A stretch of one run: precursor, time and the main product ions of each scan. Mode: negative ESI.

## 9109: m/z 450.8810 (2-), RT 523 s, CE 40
(78.9578,115), (140.0105,42),
(196.0373,96), (253.2173,999),
(254.2204,132)

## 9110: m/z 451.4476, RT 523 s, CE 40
(78.9578,164), (140.0107,51),
(196.0371,89), (253.2171,355),
(254.2206,999), (255.2232,40)

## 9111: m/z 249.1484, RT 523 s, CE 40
(79.9561,135), (112.9843,404),
(205.1372,13), (205.1591,363),
(206.1625,16), (228.9895,39),
(249.1499,999)

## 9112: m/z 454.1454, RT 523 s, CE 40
(78.9578,149), (152.9947,249),
(227.0320,33), (227.2012,999),
(253.2168,31), (254.2205,86),
(255.2231,113), (256.2259,58),
(257.2292,35)

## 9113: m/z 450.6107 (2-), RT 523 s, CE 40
(78.9578,89), (140.0106,41),
(196.0372,101), (253.2173,999),
(254.2203,102)

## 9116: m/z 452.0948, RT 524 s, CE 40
(78.9578,199), (140.0107,54),
(196.0372,105), (197.0409,40),
(253.2171,510), (254.2207,999),
(255.2233,385)

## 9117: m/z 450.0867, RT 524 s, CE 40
(78.9578,144), (140.0106,46),
(196.0372,86), (253.2172,999)

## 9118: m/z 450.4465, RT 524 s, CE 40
(78.9578,126), (140.0107,43),
(196.0372,88), (253.2173,999),
(254.2204,66)

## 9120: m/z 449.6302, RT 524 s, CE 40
(78.9578,175), (140.0104,52),
(196.0372,76), (253.2171,999)

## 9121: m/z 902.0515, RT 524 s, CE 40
(78.9578,128), (140.0108,42),
(196.0372,88), (253.2171,921),
(254.2202,72), (450.2624,999),
(451.2653,112)

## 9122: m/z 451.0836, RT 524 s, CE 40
(78.9578,124), (140.0106,54),
(196.0372,97), (253.2176,999),
(254.2204,226)

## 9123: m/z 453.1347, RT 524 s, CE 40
(78.9578,285), (80.9620,87),
(112.9844,81), (140.0106,67),
(196.0373,67), (198.0420,75),
(253.2170,433), (254.2205,999),
(255.2234,755), (256.2259,569)

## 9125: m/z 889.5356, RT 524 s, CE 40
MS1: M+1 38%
(78.9577,142), (196.0375,108),
(214.0484,62), (241.2170,999),
(253.2172,864), (295.8730,54),
(395.7124,60), (438.2630,541),
(450.2616,731), (548.1052,57)

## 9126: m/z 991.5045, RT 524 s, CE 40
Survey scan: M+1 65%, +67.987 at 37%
(78.9578,195), (140.0105,47),
(196.0370,96), (253.2169,999),
(254.2207,39), (450.2622,606),
(451.2651,36), (518.2483,81),
(923.5100,81)

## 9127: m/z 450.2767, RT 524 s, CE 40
(78.9578,167), (140.0106,46),
(196.0374,93), (253.2173,999),
(254.2200,34)

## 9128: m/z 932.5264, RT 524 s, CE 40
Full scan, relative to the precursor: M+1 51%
(78.9578,79), (152.9948,107),
(253.1863,40), (253.2169,999),
(481.2564,778), (482.2641,42),
(696.5261,32)

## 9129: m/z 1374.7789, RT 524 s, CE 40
(140.0104,49), (196.0374,89),
(253.2171,999), (254.2211,30),
(450.2624,523), (923.5154,354),
(924.5189,32)

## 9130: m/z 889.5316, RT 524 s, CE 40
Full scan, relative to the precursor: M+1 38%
(78.9577,113), (140.0113,67),
(196.0367,74), (214.0468,67),
(224.8419,77), (241.2163,999),
(253.2168,706), (338.3966,56),
(438.2634,504), (450.2614,559)

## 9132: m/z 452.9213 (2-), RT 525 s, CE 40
(78.9578,196), (140.0107,69),
(196.0374,103), (197.0409,53),
(198.0419,60), (218.5760,40),
(253.2170,661), (254.2204,669),
(255.2233,999), (256.2256,72)

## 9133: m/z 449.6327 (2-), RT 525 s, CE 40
(78.9578,93), (140.0105,36),
(196.0372,96), (253.2171,999)

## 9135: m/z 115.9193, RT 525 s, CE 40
(99.9245,323), (100.9246,15),
(115.9197,999)

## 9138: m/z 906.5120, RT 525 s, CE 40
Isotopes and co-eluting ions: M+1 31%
(78.9578,151), (152.9946,267),
(227.0317,58), (227.2011,895),
(228.2038,40), (253.2170,53),
(455.2409,999), (456.2473,35)

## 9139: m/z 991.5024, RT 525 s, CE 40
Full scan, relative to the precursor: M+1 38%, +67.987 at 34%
(78.9578,172), (140.0105,51),
(196.0372,100), (218.0558,92),
(253.2169,999), (254.2209,42),
(450.2624,655), (451.2656,44),
(518.2520,95), (923.5119,91)

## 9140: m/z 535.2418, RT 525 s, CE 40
(61.9871,489), (78.9578,675),
(152.9948,829), (196.0377,131),
(218.0542,134), (227.2013,453),
(253.2170,999), (307.0710,120),
(407.2234,134), (450.2640,429)

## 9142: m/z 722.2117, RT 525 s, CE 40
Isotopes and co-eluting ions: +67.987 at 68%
(78.9577,248), (112.9843,327),
(150.0788,63), (196.0372,220),
(253.2168,999), (319.7612,58),
(450.2609,409), (518.2508,396),
(528.0341,56), (642.5820,69)

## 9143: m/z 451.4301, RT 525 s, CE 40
(78.9578,172), (140.0105,49),
(196.0373,81), (253.2171,365),
(254.2206,999), (255.2234,38)

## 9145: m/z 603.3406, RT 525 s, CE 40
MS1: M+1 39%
(78.9578,405), (115.9196,181),
(130.9431,141), (152.9947,964),
(218.1812,73), (218.2077,201),
(253.2172,65), (267.2329,999),
(268.2363,63), (603.3424,689)

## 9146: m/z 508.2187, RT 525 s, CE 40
(78.9578,661), (96.9682,50),
(152.9947,999), (196.0374,62),
(253.2169,696), (407.2198,355),
(450.2625,302), (508.2133,71)

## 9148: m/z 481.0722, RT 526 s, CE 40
(78.9578,41), (152.9947,106),
(253.2173,999)

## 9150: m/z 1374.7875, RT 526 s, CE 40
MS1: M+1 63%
(140.0103,35), (196.0375,97),
(253.2170,999), (254.2225,35),
(450.2618,452), (923.5147,319),
(924.5242,45)

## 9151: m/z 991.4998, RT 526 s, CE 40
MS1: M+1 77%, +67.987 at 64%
(78.9578,195), (140.0105,46),
(196.0372,113), (253.2168,999),
(254.2200,61), (450.2622,615),
(451.2673,40), (518.2536,84),
(923.5099,82)

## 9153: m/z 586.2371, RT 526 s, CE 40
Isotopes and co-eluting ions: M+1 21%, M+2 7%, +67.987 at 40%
(78.9578,171), (112.9845,43),
(140.0107,57), (152.9942,35),
(196.0374,128), (253.2171,999),
(254.2196,50), (450.2625,655),
(451.2662,41), (518.2484,188)

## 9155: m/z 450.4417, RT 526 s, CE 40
(78.9578,142), (140.0106,43),
(196.0371,91), (253.2172,999),
(254.2203,46)

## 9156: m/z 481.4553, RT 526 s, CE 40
(78.9578,41), (152.9948,119),
(253.2172,999), (254.2205,51)

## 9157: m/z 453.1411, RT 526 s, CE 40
(78.9578,372), (112.9843,329),
(152.9949,102), (227.2012,270),
(228.2046,269), (248.9604,129),
(253.2169,376), (254.2203,999),
(255.2232,714), (256.2257,586)

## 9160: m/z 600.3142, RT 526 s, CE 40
(78.9578,317), (152.9947,308),
(196.0376,146), (223.7494,142),
(227.2010,308), (228.2047,342),
(241.2169,999), (253.2162,170),
(438.2644,434), (600.3160,378)

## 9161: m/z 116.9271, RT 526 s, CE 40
(99.9246,189), (100.9247,36),
(116.9277,999)

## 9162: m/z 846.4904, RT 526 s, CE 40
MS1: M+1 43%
(78.9578,152), (140.0107,43),
(196.0373,92), (227.2012,531),
(253.2171,999), (395.2198,229),
(450.2625,866), (451.2633,33)

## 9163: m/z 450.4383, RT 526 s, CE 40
(78.9578,153), (140.0106,51),
(196.0373,89), (253.2173,999),
(254.2207,51)

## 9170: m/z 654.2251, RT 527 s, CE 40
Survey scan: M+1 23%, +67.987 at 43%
(78.9578,161), (112.9845,143),
(140.0107,65), (152.9946,77),
(196.0373,160), (218.0984,91),
(218.1254,215), (253.2169,999),
(450.2622,577), (518.2488,213)

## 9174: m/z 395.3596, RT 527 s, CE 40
(227.2016,999), (228.2048,45)

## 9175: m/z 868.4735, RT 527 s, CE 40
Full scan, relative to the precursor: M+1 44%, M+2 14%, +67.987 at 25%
(78.9577,210), (140.0105,52),
(196.0372,90), (227.2010,699),
(253.2169,999), (254.2206,44),
(395.2196,310), (450.2621,726),
(868.4715,102)

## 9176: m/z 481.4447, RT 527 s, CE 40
(78.9578,58), (152.9947,122),
(253.2172,999), (254.2203,52)

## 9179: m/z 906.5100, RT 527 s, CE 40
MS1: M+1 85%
(67.9323,90), (78.9576,220),
(95.0270,82), (152.9948,299),
(227.2016,858), (246.7830,95),
(422.9755,110), (455.2404,999)

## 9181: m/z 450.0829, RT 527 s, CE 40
(78.9578,148), (140.0105,46),
(196.0372,87), (218.0429,36),
(253.2172,999)

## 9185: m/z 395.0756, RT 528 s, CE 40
(227.2015,999)

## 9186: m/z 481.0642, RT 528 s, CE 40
(78.9578,42), (152.9949,118),
(227.0325,34), (253.2172,999)

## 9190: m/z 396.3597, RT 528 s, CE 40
(78.9578,32), (227.2012,317),
(228.2050,999), (229.2074,34)

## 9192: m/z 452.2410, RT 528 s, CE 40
(78.9578,327), (112.9844,49),
(152.9948,279), (196.0374,66),
(218.0575,46), (224.0325,58),
(227.2011,999), (253.2170,410),
(254.2203,402), (255.2233,624)

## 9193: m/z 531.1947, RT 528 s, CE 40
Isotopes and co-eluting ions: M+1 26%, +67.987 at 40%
(78.9577,50), (110.9839,33),
(112.9844,36), (167.0102,40),
(185.0212,37), (218.9818,35),
(227.2011,999), (253.2174,31),
(395.2197,411), (463.2065,229)

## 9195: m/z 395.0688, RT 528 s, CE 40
(227.2014,999)

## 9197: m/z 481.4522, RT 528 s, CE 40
(78.9578,50), (152.9947,119),
(253.2171,999), (254.2206,54)

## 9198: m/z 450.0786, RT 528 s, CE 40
(78.9578,142), (140.0106,47),
(196.0373,90), (253.2172,999)

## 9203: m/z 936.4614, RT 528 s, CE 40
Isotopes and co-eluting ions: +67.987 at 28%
(78.9578,236), (196.0383,127),
(227.2008,799), (253.2169,999),
(395.2171,278), (450.2634,631),
(540.2316,107), (615.0159,76),
(694.5381,81), (868.4787,154)

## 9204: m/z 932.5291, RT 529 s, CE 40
(72.9521,87), (78.9578,160),
(152.9943,143), (163.0903,95),
(227.1993,135), (253.2169,999),
(481.2555,953), (539.3873,98)

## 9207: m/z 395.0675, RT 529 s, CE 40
(78.9577,30), (227.2014,999),
(228.2046,44)

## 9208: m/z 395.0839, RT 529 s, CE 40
(78.9578,39), (227.2014,999)

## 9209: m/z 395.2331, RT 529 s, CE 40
(227.2014,999), (228.2051,48)

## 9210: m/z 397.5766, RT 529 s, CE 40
(78.9578,41), (96.9588,74),
(227.2012,713), (228.2046,512),
(229.2073,999), (230.2096,35)

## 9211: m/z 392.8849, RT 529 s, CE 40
(78.9579,63), (110.9837,49),
(167.0104,64), (218.2621,40),
(225.1596,37), (225.1855,999),
(325.1848,36)

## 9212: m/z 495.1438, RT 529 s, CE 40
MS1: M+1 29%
(78.9578,549), (99.9246,131),
(178.8835,290), (179.8912,158),
(180.8993,120), (193.9068,306),
(194.9153,106), (196.8942,505),
(267.2326,141), (495.1455,999)

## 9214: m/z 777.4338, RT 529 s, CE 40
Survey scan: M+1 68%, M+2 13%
(78.9578,560), (96.9684,50),
(152.9949,999), (221.8225,30),
(227.2012,298), (381.2047,738),
(395.2200,132)

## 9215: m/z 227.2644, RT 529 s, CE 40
(56.7991,999)

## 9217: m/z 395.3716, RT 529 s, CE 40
(227.2014,999), (228.2047,45)

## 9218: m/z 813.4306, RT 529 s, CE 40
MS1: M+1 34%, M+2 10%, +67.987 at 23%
(78.9579,38), (227.2014,999),
(395.2200,398), (813.4306,58)

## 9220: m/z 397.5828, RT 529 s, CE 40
(78.9578,46), (96.9588,67),
(110.9840,36), (227.2012,754),
(228.2046,509), (229.2073,999),
(230.2103,48)

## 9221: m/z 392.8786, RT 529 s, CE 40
(78.9578,60), (110.9841,53),
(167.0103,52), (185.0216,34),
(217.7659,253), (225.1855,999),
(325.1830,39)

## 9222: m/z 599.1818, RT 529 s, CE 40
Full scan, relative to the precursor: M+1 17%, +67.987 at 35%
(78.9577,54), (110.9838,30),
(112.9842,176), (167.0104,40),
(227.2012,999), (228.2040,32),
(395.2200,395), (463.2070,291)

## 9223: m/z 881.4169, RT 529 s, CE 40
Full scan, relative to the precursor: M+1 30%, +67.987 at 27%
(78.9578,44), (110.9839,35),
(185.0210,30), (227.2011,999),
(228.2048,33), (395.2196,381),
(463.2082,107), (813.4302,98)

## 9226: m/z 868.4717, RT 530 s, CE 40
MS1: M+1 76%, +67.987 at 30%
(78.9578,220), (140.0108,34),
(152.9945,35), (196.0373,74),
(214.0475,35), (227.2010,678),
(253.2170,999), (395.2194,281),
(450.2622,699), (868.4716,103)

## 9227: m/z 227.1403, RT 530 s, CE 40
(227.1365,7), (227.1460,8),
(227.2014,999), (227.2522,6)

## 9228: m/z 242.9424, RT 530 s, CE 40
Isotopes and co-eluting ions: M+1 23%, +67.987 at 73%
(118.9650,205), (146.9601,788),
(160.9751,56), (174.9552,999),
(194.9863,32), (202.9925,36),
(224.8348,36)

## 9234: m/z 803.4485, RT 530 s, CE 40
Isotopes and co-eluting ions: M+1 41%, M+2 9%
(78.9578,450), (96.9683,61),
(112.9842,61), (152.9948,999),
(171.0050,31), (227.2012,266),
(395.2188,93), (407.2201,526),
(463.2064,37)

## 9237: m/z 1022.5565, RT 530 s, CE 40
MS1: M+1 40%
(78.9577,165), (122.0000,50),
(152.9950,221), (196.0374,93),
(267.2328,999), (268.0590,63),
(268.2354,59), (464.2798,147),
(626.3312,783), (627.3350,75)

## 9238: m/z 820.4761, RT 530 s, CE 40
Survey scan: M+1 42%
(78.9577,114), (180.9215,40),
(196.0373,43), (218.1722,435),
(227.2010,999), (395.2210,208),
(424.2472,435)

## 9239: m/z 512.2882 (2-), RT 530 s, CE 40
(78.9576,189), (152.9945,382),
(218.1393,56), (218.1755,113),
(253.2170,64), (267.2325,999),
(268.2370,67), (512.2870,426),
(603.3440,39), (757.3501,98)

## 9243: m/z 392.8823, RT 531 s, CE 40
(78.9578,71), (110.9837,42),
(167.0099,83), (225.1854,999),
(325.1826,60)

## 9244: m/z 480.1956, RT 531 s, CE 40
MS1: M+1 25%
(61.9871,151), (78.9577,93),
(152.9946,108), (227.0323,30),
(227.2010,212), (253.2170,999),
(395.2204,38), (480.1962,91)

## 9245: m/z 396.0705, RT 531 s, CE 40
(185.0211,31), (227.2017,999),
(228.2046,284)

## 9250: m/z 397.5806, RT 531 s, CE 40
(78.9578,50), (96.9588,31),
(227.2011,728), (228.2045,543),
(229.2072,999), (230.2093,39)

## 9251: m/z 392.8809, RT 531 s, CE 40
(78.9577,56), (110.9841,55),
(167.0103,47), (185.0213,48),
(218.1408,249), (225.1854,999),
(325.1856,34)

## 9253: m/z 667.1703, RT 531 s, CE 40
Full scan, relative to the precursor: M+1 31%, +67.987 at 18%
(112.9843,325), (167.0104,43),
(221.8323,51), (227.2011,999),
(228.2041,44), (395.2185,209),
(463.2079,412)

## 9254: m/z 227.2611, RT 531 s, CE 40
(56.7990,999)

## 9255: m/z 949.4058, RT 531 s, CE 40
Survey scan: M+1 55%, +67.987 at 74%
(78.9578,32), (112.9844,33),
(227.2011,999), (228.2043,30),
(395.2198,334), (463.2074,231),
(813.4255,53)

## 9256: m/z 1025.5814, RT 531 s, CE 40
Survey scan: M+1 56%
(78.9577,697), (96.9684,63),
(152.9947,999), (218.0221,39),
(253.2169,45), (267.2328,476),
(268.2366,42), (560.2982,306),
(993.5685,56), (1025.5867,298)

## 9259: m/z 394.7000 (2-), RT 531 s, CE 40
(227.2014,999)

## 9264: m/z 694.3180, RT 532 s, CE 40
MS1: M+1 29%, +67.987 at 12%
(78.9578,947), (96.9682,132),
(152.9946,999), (192.9875,425),
(217.8362,182), (217.8629,269),
(267.2325,385), (290.0406,208),
(540.2708,245), (558.2806,721)

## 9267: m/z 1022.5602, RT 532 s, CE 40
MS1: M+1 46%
(78.9579,148), (121.9998,48),
(152.9949,206), (196.0374,73),
(267.2325,999), (268.0591,43),
(268.2353,51), (464.2775,121),
(626.3309,861), (627.3368,78)

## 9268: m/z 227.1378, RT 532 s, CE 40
(221.8155,999)

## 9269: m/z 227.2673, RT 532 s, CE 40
(217.8106,999)

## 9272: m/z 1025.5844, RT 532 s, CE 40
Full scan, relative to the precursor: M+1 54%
(78.9578,872), (96.9685,87),
(152.9947,999), (221.8369,40),
(227.2009,34), (267.2325,614),
(268.2368,56), (560.2971,313),
(603.3460,37), (1025.5856,343)

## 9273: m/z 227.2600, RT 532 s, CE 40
(227.1329,11), (227.2013,999),
(227.2409,6), (227.2550,12)

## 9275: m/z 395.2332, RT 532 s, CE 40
(227.2016,999), (228.2051,42)

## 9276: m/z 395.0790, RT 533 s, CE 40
(227.2015,999), (228.2052,31)

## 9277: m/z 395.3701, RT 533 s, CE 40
(227.2016,999), (228.2051,39)

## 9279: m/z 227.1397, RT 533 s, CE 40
(221.8173,999)

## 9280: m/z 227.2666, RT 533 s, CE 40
(218.8397,999)

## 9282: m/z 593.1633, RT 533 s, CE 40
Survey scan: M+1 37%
(78.9578,999), (146.9602,258),
(152.9948,869), (164.9265,330),
(167.0104,436), (217.7822,272),
(219.0604,300), (347.1292,367),
(357.1603,236), (479.1726,996)

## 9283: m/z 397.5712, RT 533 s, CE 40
(78.9579,47), (110.9843,34),
(227.2014,751), (228.2047,521),
(229.2074,999), (230.2105,34)

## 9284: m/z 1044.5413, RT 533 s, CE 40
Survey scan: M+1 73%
(78.9579,222), (122.0003,65),
(152.9947,236), (196.0371,84),
(227.2009,131), (267.2329,999),
(268.2356,51), (464.2775,125),
(626.3314,759), (627.3336,73)

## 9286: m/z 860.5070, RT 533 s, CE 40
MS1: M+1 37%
(63.9100,58), (78.9575,110),
(203.1038,52), (227.2014,293),
(267.2329,999), (309.8274,61),
(371.1986,72), (395.2218,192),
(422.1252,72), (464.2756,520)

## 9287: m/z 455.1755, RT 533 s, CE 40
(78.9578,112), (152.9947,190),
(227.2011,999), (423.2151,106)

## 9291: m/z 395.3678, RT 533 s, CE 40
(227.2019,999), (228.2046,68)

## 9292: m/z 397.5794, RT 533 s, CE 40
(78.9578,43), (110.9840,30),
(227.2012,744), (228.2045,551),
(229.2072,999), (230.2100,41)

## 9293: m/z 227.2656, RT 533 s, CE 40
(56.7991,739), (218.4216,999)

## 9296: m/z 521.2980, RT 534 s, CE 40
(78.9579,147), (112.9843,765),
(152.9946,288), (180.9724,98),
(227.2019,182), (248.9601,308),
(267.2327,999), (316.9485,97),
(453.1786,77), (521.3005,336)

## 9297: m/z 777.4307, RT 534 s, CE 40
(78.9579,598), (152.9949,999),
(218.0446,184), (218.0697,887),
(227.2012,302), (381.2055,671),
(395.2237,115), (645.3629,104),
(760.7118,102), (771.4961,103)

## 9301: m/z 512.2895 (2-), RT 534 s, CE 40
(78.9579,185), (152.9945,393),
(218.0835,79), (218.1097,268),
(253.2171,64), (267.2328,999),
(268.2367,68), (512.2877,463),
(603.3438,57), (757.3470,73)

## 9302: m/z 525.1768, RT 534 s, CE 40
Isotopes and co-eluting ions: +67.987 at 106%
(78.9578,669), (110.9839,213),
(136.9310,130), (164.9257,450),
(167.0105,542), (218.1015,270),
(250.9622,152), (268.9749,431),
(347.1292,462), (479.1719,999)

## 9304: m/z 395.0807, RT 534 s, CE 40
(227.2014,999)

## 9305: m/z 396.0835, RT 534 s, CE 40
(78.9577,30), (185.0212,39),
(227.2013,999), (228.2046,891)

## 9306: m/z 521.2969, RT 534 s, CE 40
(78.9578,141), (112.9844,872),
(152.9947,210), (180.9723,94),
(227.2018,179), (248.9594,340),
(267.2327,999), (316.9474,117),
(453.1794,92), (521.2990,352)

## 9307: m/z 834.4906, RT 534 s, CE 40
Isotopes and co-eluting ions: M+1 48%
(78.9576,205), (140.0108,51),
(196.0363,58), (224.8339,57),
(224.8551,48), (227.2008,498),
(241.1905,78), (241.2169,999),
(395.2199,179), (438.2620,775)

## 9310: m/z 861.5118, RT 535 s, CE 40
(78.9580,260), (219.0516,519),
(219.0745,918), (227.2015,690),
(228.2045,284), (267.2326,922),
(268.2362,999), (395.2195,229),
(464.2787,502), (465.2824,525)

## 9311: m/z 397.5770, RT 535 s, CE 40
(78.9579,50), (110.9838,39),
(217.8299,43), (227.2011,757),
(228.2046,531), (229.2072,999),
(230.2104,39)

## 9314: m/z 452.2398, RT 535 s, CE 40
(78.9577,329), (112.9842,489),
(152.9946,199), (180.9718,67),
(196.0373,74), (227.2010,999),
(248.9597,170), (253.2169,424),
(254.2205,411), (255.2232,703)

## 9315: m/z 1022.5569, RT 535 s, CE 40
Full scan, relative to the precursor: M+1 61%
(78.9578,171), (121.9999,58),
(152.9950,235), (188.1633,51),
(196.0371,54), (267.2327,999),
(464.2776,102), (626.3316,857),
(627.3371,74), (694.4982,61)

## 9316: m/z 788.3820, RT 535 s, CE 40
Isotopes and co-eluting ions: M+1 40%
(78.9577,591), (105.8591,74),
(152.9945,999), (207.0992,76),
(267.2327,888), (268.2375,143),
(418.2462,73), (464.2797,246),
(496.3925,75), (788.3861,310)

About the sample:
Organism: Edwardsiella tarda
Instrument: Agilent 6470A
Sample: material: Bacterial cells; strain: ATCC 15947; time: 5 h; medium: M9 minimal medium; treatment: control (no arginine); chromatography: Normal phase; Agilent ZORBAX Eclipse Plus C18 (100 x 2.1 mm, 3.5 µm)
Title: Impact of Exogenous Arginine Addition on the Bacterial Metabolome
